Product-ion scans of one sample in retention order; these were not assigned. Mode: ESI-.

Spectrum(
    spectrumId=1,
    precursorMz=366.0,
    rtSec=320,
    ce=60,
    peaks={79.0: 6, 92.9: 8, 97.0: 6, 103.0: 5, 255.2: 5, 297.2: 17, 299.3: 8, 307.1: 100, 308.1: 8, 323.3: 4, 349.2: 64, 350.2: 4, 363.3: 19, 364.2: 10, 364.3: 6, 366.2: 7}
)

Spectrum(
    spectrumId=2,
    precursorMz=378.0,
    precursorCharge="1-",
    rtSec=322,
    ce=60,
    peaks={77.2: 36, 79.0: 48, 86.4: 21, 93.5: 41, 96.9: 21, 101.4: 30, 101.5: 25, 105.7: 50, 115.4: 49, 146.0: 52, 190.8: 25, 373.9: 26, 375.2: 24, 378.2: 100}
)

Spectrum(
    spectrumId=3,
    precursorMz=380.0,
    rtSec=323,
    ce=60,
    peaks={77.2: 10, 77.3: 8, 79.0: 12, 93.5: 12, 93.5: 9, 101.5: 8, 105.7: 13, 115.4: 16, 115.4: 10, 146.0: 16, 146.1: 9, 175.0: 100, 311.2: 85, 373.9: 8, 377.3: 15, 377.3: 15, 377.3: 15, 378.2: 34}
)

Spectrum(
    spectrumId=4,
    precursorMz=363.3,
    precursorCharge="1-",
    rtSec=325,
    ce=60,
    peaks={79.0: 14, 92.9: 8, 103.0: 10, 105.7: 11, 115.4: 13, 115.4: 9, 146.0: 13, 159.0: 63, 160.0: 8, 227.0: 11, 255.2: 54, 297.2: 24, 307.1: 75, 327.3: 11, 349.2: 39, 363.2: 19, 363.2: 24, 363.3: 100}
)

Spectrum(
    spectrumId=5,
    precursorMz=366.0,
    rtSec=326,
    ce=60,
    peaks={79.0: 4, 92.9: 5, 97.0: 7, 103.0: 4, 255.2: 12, 297.2: 12, 307.1: 100, 308.1: 8, 308.1: 6, 349.2: 61, 350.2: 5, 350.2: 5, 363.2: 5, 363.3: 37, 364.2: 6, 364.3: 9, 366.2: 4}
)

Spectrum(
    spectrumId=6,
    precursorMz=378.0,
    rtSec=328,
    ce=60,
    peaks={77.3: 25, 77.3: 23, 79.0: 29, 93.5: 30, 93.5: 22, 101.5: 20, 105.0: 100, 105.7: 32, 113.0: 38, 115.4: 26, 115.4: 42, 115.4: 26, 146.1: 40, 309.2: 45, 373.9: 22, 375.2: 39, 378.2: 78, 378.3: 22}
)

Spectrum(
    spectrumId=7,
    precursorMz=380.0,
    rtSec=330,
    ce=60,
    peaks={147.0: 4, 175.0: 100, 242.9: 4, 245.0: 5, 304.3: 9, 311.2: 38, 312.2: 6, 348.3: 8, 377.3: 8, 378.2: 8}
)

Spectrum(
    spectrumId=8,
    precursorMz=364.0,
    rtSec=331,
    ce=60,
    peaks={92.9: 11, 93.5: 5, 103.0: 8, 105.7: 5, 115.4: 6, 146.0: 5, 146.1: 5, 159.0: 36, 160.0: 6, 161.0: 4, 227.0: 5, 228.9: 4, 255.2: 13, 297.2: 19, 307.1: 100, 349.2: 64, 364.2: 9, 364.3: 21}
)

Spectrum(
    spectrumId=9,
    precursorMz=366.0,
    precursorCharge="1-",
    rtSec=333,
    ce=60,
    peaks={92.9: 7, 103.0: 6, 297.2: 9, 307.1: 100, 308.1: 9, 349.2: 58, 350.2: 6, 363.3: 27, 364.2: 4, 364.3: 9}
)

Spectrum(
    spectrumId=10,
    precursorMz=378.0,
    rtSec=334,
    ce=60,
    peaks={77.2: 7, 77.3: 7, 79.0: 10, 93.5: 8, 101.4: 7, 103.0: 7, 105.0: 41, 105.7: 9, 113.0: 11, 115.4: 7, 115.4: 11, 115.4: 8, 146.0: 11, 175.0: 100, 309.2: 10, 311.2: 43, 378.2: 23, 378.3: 8}
)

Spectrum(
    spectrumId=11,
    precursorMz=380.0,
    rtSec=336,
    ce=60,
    peaks={79.0: 6, 93.5: 5, 105.7: 5, 115.4: 6, 115.4: 4, 146.0: 6, 175.0: 100, 245.0: 7, 311.2: 49, 312.2: 10, 377.3: 7, 378.2: 11}
)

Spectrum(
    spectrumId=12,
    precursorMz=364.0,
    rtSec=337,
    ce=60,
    peaks={92.9: 6, 103.0: 4, 159.0: 17, 297.2: 8, 307.1: 100, 349.2: 59}
)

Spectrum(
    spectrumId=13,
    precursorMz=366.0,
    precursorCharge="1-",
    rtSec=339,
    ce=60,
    peaks={92.9: 4, 103.0: 5, 297.2: 5, 307.1: 100, 308.1: 9, 308.1: 5, 349.2: 59, 350.2: 6, 363.3: 5}
)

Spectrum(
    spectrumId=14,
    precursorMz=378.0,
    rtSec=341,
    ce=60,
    peaks={79.0: 4, 103.0: 5, 105.0: 30, 105.7: 5, 113.0: 7, 115.4: 4, 115.4: 5, 146.0: 4, 146.1: 6, 175.0: 100, 242.9: 5, 311.2: 27, 378.2: 8, 378.3: 5}
)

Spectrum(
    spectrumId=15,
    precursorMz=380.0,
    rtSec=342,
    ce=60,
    peaks={105.7: 5, 115.4: 5, 146.0: 4, 175.0: 100, 242.9: 6, 245.0: 11, 311.2: 28, 312.2: 4, 378.2: 6}
)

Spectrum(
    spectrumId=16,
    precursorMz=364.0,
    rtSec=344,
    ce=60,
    peaks={92.9: 6, 103.0: 5, 159.0: 18, 297.2: 6, 307.1: 100, 349.2: 66}
)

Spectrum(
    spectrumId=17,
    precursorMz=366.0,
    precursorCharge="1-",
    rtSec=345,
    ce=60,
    peaks={92.9: 6, 103.0: 6, 297.2: 4, 307.1: 100, 308.1: 9, 308.1: 5, 349.2: 59, 350.2: 6}
)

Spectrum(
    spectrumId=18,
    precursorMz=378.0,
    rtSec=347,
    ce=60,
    peaks={103.0: 5, 105.0: 29, 105.7: 4, 113.0: 9, 115.4: 5, 146.0: 5, 147.0: 4, 175.0: 100, 242.9: 4, 311.2: 13, 378.2: 5}
)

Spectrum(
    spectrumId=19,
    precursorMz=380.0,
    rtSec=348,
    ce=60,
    peaks={115.4: 4, 146.1: 5, 147.0: 5, 175.0: 100, 242.9: 5, 245.0: 9, 311.2: 10, 378.2: 5}
)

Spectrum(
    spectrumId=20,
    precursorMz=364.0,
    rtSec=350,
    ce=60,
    peaks={92.9: 6, 103.0: 4, 159.0: 16, 307.1: 100, 349.2: 63}
)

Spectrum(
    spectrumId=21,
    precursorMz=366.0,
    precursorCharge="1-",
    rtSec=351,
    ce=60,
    peaks={92.9: 4, 307.1: 100, 308.1: 8, 308.1: 6, 349.2: 60, 350.2: 6}
)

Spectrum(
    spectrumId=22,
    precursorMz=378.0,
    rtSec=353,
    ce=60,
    peaks={103.0: 4, 105.0: 30, 113.0: 8, 115.4: 5, 146.0: 4, 147.0: 5, 175.0: 100, 242.9: 5, 311.2: 4, 378.2: 4}
)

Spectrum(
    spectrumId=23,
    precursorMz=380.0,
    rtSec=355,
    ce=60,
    peaks={175.0: 100, 242.9: 5, 245.0: 10, 311.2: 4}
)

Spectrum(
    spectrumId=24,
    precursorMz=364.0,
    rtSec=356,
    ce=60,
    peaks={159.0: 8, 307.1: 100, 349.2: 65}
)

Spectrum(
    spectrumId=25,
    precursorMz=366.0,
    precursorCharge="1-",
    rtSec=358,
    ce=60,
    peaks={307.1: 100, 308.1: 8, 349.2: 60, 350.2: 7}
)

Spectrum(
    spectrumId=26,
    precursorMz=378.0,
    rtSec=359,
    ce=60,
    peaks={93.5: 4, 103.0: 5, 105.0: 33, 105.7: 5, 113.0: 8, 115.4: 6, 115.4: 4, 146.0: 5, 172.9: 5, 175.0: 100, 242.9: 4}
)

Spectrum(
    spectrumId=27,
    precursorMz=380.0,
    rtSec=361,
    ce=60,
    peaks={175.0: 100, 245.0: 11}
)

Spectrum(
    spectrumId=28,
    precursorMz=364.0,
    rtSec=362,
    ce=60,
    peaks={159.0: 12, 307.1: 100, 349.2: 59}
)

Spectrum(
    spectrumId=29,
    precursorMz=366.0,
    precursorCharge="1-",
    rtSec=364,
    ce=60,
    peaks={307.1: 100, 308.1: 8, 308.1: 5, 349.2: 55, 350.2: 6}
)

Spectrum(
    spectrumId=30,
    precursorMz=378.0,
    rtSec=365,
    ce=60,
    peaks={103.0: 5, 105.0: 33, 105.7: 4, 113.0: 9, 115.4: 5, 146.0: 5, 172.9: 5, 175.0: 100, 311.2: 6}
)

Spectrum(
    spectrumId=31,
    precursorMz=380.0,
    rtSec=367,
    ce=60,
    peaks={93.5: 4, 105.7: 5, 115.4: 5, 146.0: 5, 175.0: 100, 242.9: 5, 245.0: 12, 311.2: 7}
)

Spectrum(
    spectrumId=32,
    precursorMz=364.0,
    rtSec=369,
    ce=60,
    peaks={159.0: 5, 307.1: 100, 349.2: 60}
)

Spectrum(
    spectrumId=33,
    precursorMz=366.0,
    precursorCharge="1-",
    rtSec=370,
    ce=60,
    peaks={307.1: 100, 308.1: 7, 349.2: 59, 350.2: 6}
)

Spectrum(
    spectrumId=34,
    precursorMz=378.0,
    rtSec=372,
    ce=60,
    peaks={103.0: 6, 105.0: 33, 105.7: 5, 113.0: 10, 115.4: 5, 146.0: 5, 175.0: 100, 242.9: 4, 311.2: 9}
)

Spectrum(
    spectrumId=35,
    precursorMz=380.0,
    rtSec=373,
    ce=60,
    peaks={175.0: 100, 242.9: 5, 245.0: 14, 311.2: 10}
)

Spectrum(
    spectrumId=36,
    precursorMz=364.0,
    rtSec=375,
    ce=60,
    peaks={159.0: 10, 307.1: 100, 349.2: 60}
)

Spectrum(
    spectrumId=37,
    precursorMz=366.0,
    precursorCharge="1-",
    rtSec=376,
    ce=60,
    peaks={92.9: 4, 307.1: 100, 308.1: 8, 308.1: 5, 349.2: 58, 350.2: 7}
)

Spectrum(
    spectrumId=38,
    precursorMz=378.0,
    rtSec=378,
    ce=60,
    peaks={103.0: 5, 105.0: 35, 105.7: 5, 113.0: 12, 115.4: 5, 115.4: 4, 146.0: 5, 175.0: 100, 311.2: 10}
)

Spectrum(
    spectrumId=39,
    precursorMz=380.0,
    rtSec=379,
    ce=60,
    peaks={146.0: 4, 175.0: 100, 242.9: 4, 245.0: 14, 311.2: 8}
)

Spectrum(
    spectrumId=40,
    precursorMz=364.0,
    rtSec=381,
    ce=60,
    peaks={159.0: 12, 307.1: 100, 349.2: 61}
)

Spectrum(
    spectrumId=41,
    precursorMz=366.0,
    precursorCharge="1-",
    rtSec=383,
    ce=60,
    peaks={307.1: 100, 308.1: 7, 308.1: 5, 349.2: 59, 350.2: 6}
)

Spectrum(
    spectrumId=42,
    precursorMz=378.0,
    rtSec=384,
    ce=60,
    peaks={103.0: 6, 105.0: 34, 113.0: 12, 146.0: 4, 172.9: 5, 175.0: 100, 242.9: 5, 311.2: 10}
)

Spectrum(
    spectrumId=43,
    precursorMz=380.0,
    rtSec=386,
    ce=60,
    peaks={105.7: 5, 115.4: 5, 146.0: 5, 175.0: 100, 242.9: 4, 245.0: 13, 311.2: 8}
)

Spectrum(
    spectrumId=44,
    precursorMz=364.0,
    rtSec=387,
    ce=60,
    peaks={92.9: 4, 159.0: 13, 307.1: 100, 349.2: 61}
)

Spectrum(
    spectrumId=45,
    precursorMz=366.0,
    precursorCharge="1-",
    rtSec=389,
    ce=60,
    peaks={92.9: 6, 307.1: 100, 308.1: 8, 308.1: 6, 349.2: 56, 350.2: 6}
)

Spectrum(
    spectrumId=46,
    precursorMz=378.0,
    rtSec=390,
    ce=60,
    peaks={103.0: 6, 105.0: 38, 105.7: 5, 113.0: 10, 115.4: 6, 146.0: 5, 172.9: 5, 175.0: 100, 242.9: 4, 311.2: 6}
)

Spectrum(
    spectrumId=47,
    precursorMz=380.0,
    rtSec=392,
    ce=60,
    peaks={105.7: 4, 115.4: 5, 146.0: 4, 175.0: 100, 242.9: 5, 245.0: 12, 311.2: 5}
)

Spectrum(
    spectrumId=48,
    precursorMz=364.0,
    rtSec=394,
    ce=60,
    peaks={92.9: 10, 103.0: 8, 159.0: 23, 307.1: 100, 349.2: 61}
)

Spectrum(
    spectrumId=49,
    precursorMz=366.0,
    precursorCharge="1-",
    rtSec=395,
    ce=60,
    peaks={92.9: 10, 94.9: 4, 103.0: 9, 307.1: 100, 308.1: 10, 308.1: 6, 349.2: 62, 350.2: 6}
)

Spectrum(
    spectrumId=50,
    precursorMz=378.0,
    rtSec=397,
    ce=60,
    peaks={103.0: 5, 105.0: 37, 105.7: 5, 113.0: 11, 115.4: 4, 115.4: 6, 146.0: 5, 172.9: 5, 175.0: 100, 242.9: 4, 311.2: 7}
)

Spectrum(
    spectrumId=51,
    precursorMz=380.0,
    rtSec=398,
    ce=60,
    peaks={105.7: 4, 115.4: 5, 146.0: 4, 175.0: 100, 242.9: 4, 245.0: 12, 311.2: 6}
)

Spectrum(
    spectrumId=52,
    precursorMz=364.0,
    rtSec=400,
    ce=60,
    peaks={92.9: 14, 103.0: 11, 105.7: 4, 115.4: 5, 146.0: 5, 159.0: 33, 161.0: 4, 227.0: 4, 228.9: 4, 307.1: 100, 349.2: 59}
)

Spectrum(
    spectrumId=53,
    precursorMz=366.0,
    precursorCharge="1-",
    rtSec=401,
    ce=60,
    peaks={92.9: 14, 94.9: 7, 103.0: 13, 160.0: 4, 161.0: 4, 228.9: 5, 307.1: 100, 308.1: 7, 308.1: 5, 349.2: 57, 350.2: 5}
)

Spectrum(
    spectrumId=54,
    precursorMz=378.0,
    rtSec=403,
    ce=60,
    peaks={93.5: 4, 103.0: 6, 105.0: 39, 105.7: 6, 113.0: 11, 115.4: 6, 115.4: 5, 146.0: 5, 172.9: 6, 175.0: 100, 242.9: 5, 311.2: 6}
)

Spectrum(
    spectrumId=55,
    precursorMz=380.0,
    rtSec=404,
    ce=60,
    peaks={105.7: 4, 115.4: 5, 146.0: 5, 147.0: 4, 175.0: 100, 242.9: 5, 245.0: 13, 311.2: 6}
)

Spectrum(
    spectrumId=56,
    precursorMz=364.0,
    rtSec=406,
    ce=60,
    peaks={92.9: 20, 103.0: 15, 159.0: 45, 160.0: 5, 161.0: 5, 227.0: 6, 228.9: 6, 307.1: 100, 349.2: 60}
)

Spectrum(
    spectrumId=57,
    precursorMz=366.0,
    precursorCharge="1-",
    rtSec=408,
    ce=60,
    peaks={92.9: 18, 94.9: 8, 103.0: 16, 160.0: 5, 161.0: 5, 228.9: 5, 307.1: 100, 308.1: 8, 308.1: 6, 349.2: 56, 350.2: 7}
)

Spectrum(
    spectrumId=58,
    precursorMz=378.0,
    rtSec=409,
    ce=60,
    peaks={93.5: 4, 103.0: 6, 105.0: 38, 105.7: 5, 113.0: 12, 115.4: 6, 146.0: 6, 172.9: 4, 175.0: 100, 242.9: 5, 311.2: 5, 378.2: 4}
)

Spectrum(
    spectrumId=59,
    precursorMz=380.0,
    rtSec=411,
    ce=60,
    peaks={147.0: 4, 175.0: 100, 242.9: 5, 245.0: 15, 311.2: 7}
)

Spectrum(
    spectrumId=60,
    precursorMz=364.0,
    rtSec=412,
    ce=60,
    peaks={92.9: 23, 93.5: 4, 103.0: 18, 105.7: 5, 105.7: 4, 115.4: 5, 115.4: 5, 115.4: 4, 146.0: 5, 146.0: 5, 159.0: 52, 160.0: 7, 161.0: 6, 227.0: 5, 228.9: 7, 297.2: 5, 307.1: 100, 349.2: 62}
)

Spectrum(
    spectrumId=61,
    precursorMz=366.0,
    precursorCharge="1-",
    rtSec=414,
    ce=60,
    peaks={92.9: 24, 94.9: 11, 103.0: 22, 105.0: 5, 105.8: 5, 115.4: 6, 146.1: 5, 160.0: 6, 161.0: 8, 228.9: 8, 307.1: 100, 308.1: 9, 349.2: 61, 350.2: 6, 350.2: 5}
)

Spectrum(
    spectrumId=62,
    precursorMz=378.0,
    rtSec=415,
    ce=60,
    peaks={93.5: 4, 103.0: 7, 105.0: 38, 105.7: 5, 113.0: 12, 115.4: 6, 146.0: 5, 147.0: 5, 172.9: 4, 175.0: 100, 242.9: 5, 311.2: 7}
)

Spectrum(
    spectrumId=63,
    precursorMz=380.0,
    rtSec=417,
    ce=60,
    peaks={146.0: 4, 175.0: 100, 242.9: 4, 245.0: 15, 311.2: 9}
)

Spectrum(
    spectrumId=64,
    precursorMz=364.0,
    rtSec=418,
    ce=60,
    peaks={92.9: 21, 103.0: 15, 115.4: 4, 146.0: 4, 159.0: 41, 160.0: 5, 161.0: 4, 227.0: 7, 228.9: 6, 297.2: 5, 307.1: 100, 349.2: 58}
)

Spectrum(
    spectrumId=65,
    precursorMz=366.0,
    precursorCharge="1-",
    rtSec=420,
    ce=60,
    peaks={92.9: 18, 94.9: 8, 103.0: 18, 105.7: 5, 115.4: 4, 146.0: 5, 160.0: 4, 161.0: 4, 228.9: 5, 297.2: 4, 307.1: 100, 308.1: 9, 308.1: 6, 349.2: 59, 350.2: 6, 350.2: 5}
)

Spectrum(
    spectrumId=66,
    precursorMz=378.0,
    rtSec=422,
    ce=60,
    peaks={93.5: 4, 103.0: 7, 105.0: 38, 105.7: 6, 113.0: 12, 115.4: 6, 115.4: 4, 146.0: 6, 147.0: 4, 172.9: 5, 175.0: 100, 242.9: 4, 311.2: 11}
)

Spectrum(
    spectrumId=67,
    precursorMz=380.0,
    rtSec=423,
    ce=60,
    peaks={115.4: 4, 147.0: 4, 175.0: 100, 242.9: 5, 245.0: 15, 311.2: 10, 378.2: 4}
)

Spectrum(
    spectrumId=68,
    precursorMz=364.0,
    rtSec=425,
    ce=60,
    peaks={92.9: 21, 103.0: 18, 105.7: 5, 115.4: 6, 146.0: 6, 159.0: 44, 160.0: 5, 161.0: 7, 227.0: 6, 228.9: 6, 297.2: 4, 307.1: 100, 349.2: 57}
)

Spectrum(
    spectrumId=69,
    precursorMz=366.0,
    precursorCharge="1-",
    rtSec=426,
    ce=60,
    peaks={92.9: 21, 94.9: 9, 103.0: 19, 105.0: 4, 105.8: 5, 115.4: 5, 146.1: 5, 161.0: 6, 228.9: 7, 297.2: 5, 307.1: 100, 308.1: 10, 308.1: 7, 349.2: 58, 350.2: 5, 350.2: 5}
)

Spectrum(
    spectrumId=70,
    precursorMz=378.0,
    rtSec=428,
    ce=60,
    peaks={103.0: 7, 105.0: 42, 113.0: 12, 115.4: 4, 146.1: 4, 147.0: 5, 172.9: 5, 175.0: 100, 311.2: 12, 378.2: 5}
)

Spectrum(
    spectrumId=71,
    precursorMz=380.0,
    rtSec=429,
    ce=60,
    peaks={146.1: 4, 175.0: 100, 242.9: 5, 245.0: 14, 311.2: 11}
)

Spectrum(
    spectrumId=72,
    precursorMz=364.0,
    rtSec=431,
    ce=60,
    peaks={92.9: 22, 103.0: 19, 115.4: 5, 146.1: 5, 159.0: 46, 160.0: 6, 161.0: 6, 227.0: 8, 228.9: 7, 297.2: 4, 307.1: 100, 349.2: 58, 364.2: 4}
)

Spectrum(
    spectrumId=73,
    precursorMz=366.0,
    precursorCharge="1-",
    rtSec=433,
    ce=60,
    peaks={92.9: 24, 94.9: 11, 103.0: 24, 105.8: 5, 115.4: 6, 146.1: 5, 160.0: 5, 161.0: 7, 228.9: 7, 297.2: 5, 307.1: 100, 308.1: 9, 349.2: 60, 350.2: 7, 366.2: 4}
)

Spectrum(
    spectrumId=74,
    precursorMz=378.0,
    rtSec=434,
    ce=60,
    peaks={77.3: 5, 77.3: 4, 93.5: 5, 101.5: 4, 103.0: 6, 105.0: 43, 105.8: 6, 113.0: 12, 115.4: 4, 115.4: 7, 115.4: 4, 146.1: 6, 147.0: 4, 172.9: 6, 175.0: 100, 242.9: 5, 311.2: 14, 378.2: 5}
)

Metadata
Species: Homo sapiens
Mass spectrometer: Thermo Scientific LTQ Orbitrap XL
Method: S1P LC-MS/MS
Material: serum
Clinical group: non-ARDS control
This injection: factor: Control
Data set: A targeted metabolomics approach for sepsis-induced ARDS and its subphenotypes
